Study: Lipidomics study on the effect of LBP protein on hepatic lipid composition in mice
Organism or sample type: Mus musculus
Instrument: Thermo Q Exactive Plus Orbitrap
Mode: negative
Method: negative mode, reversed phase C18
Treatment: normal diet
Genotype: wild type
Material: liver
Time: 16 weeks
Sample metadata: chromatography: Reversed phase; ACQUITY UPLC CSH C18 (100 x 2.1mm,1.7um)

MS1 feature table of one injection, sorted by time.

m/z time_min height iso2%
444.6402 20.01 2.4e6 -
446.6371 20.01 1.2e6 67
333.1331 20.08 3.2e5 -
380.7115 20.26 1.9e6 -
349.8724 20.26 6.9e5 -
260.7700 20.26 2.7e5 -
231.9298 20.30 1.0e6 -
299.9170 20.33 4.4e5 -
588.6877 20.37 6.3e5 -
586.6856 20.37 2.7e5 -
587.6871 20.37 2.6e5 -
367.9040 20.42 8.9e5 6
442.8911 20.42 5.9e5 -
374.9040 20.42 5.0e5 -
439.8856 20.42 3.5e5 -
402.8823 20.42 3.0e5 -
435.8911 20.44 6.3e5 -
306.9170 20.44 5.3e5 -
387.1120 20.46 3.6e5 -
571.8657 20.46 3.3e5 -
238.9299 20.46 3.2e5 -
510.8781 20.49 6.8e5 31
578.8659 20.49 6.2e5 34
503.8783 20.49 5.3e5 -
507.8725 20.49 2.8e5 -
646.8530 20.51 4.6e5 38
782.8273 20.56 3.1e5 -
639.8530 20.56 2.8e5 -
928.8305 20.58 4.4e5 -
714.8399 20.58 3.9e5 43
996.8181 20.58 2.7e5 -
707.8399 20.58 2.7e5 -
452.9199 20.60 4.4e6 3
384.9328 20.60 3.5e6 3
656.8816 20.60 2.4e6 6
860.8430 20.60 7.9e5 -
520.9067 20.62 4.4e6 4
316.9456 20.62 4.1e6 2
588.8945 20.62 3.9e6 -
248.9586 20.62 3.0e6 -
724.8686 20.62 1.9e6 5
792.8559 20.62 1.3e6 6
536.8807 20.62 6.6e5 -
672.8555 20.62 5.6e5 -
650.8645 20.62 5.2e5 -
740.8427 20.62 5.2e5 14
808.8300 20.62 3.8e5 17
400.9065 20.62 3.1e5 -
854.8255 20.62 2.7e5 -
876.8170 20.62 2.6e5 -
870.7991 20.62 2.5e5 -
734.8246 20.67 3.9e5 -
582.8774 20.72 6.9e5 -
604.8686 20.72 6.8e5 -
786.8386 20.72 2.9e5 -
468.8936 20.74 6.1e5 -
718.8513 20.74 4.3e5 -
394.8880 20.76 1.6e6 -
462.8755 20.76 5.7e5 -
666.8374 20.76 4.6e5 14
802.8121 20.76 2.5e5 -
530.8625 20.78 5.2e5 -
598.8503 20.78 5.1e5 -
514.8898 20.81 7.8e5 -
446.9030 20.81 7.1e5 -
362.9385 20.83 5.7e5 -
294.9513 20.83 3.5e5 -
226.9641 20.83 3.1e5 -
254.9151 20.83 2.7e5 -
430.9254 20.83 2.5e5 18
326.9011 20.90 5.7e5 -
258.9140 20.90 2.8e5 -
336.8564 21.01 4.0e5 -
472.8306 21.01 3.1e5 -
336.8565 21.20 7.1e5 -
472.8307 21.20 4.7e5 -
336.8565 21.86 1.9e6 -
320.8841 21.86 1.0e6 -
472.8306 21.86 3.9e5 -
349.8646 21.86 2.7e5 -
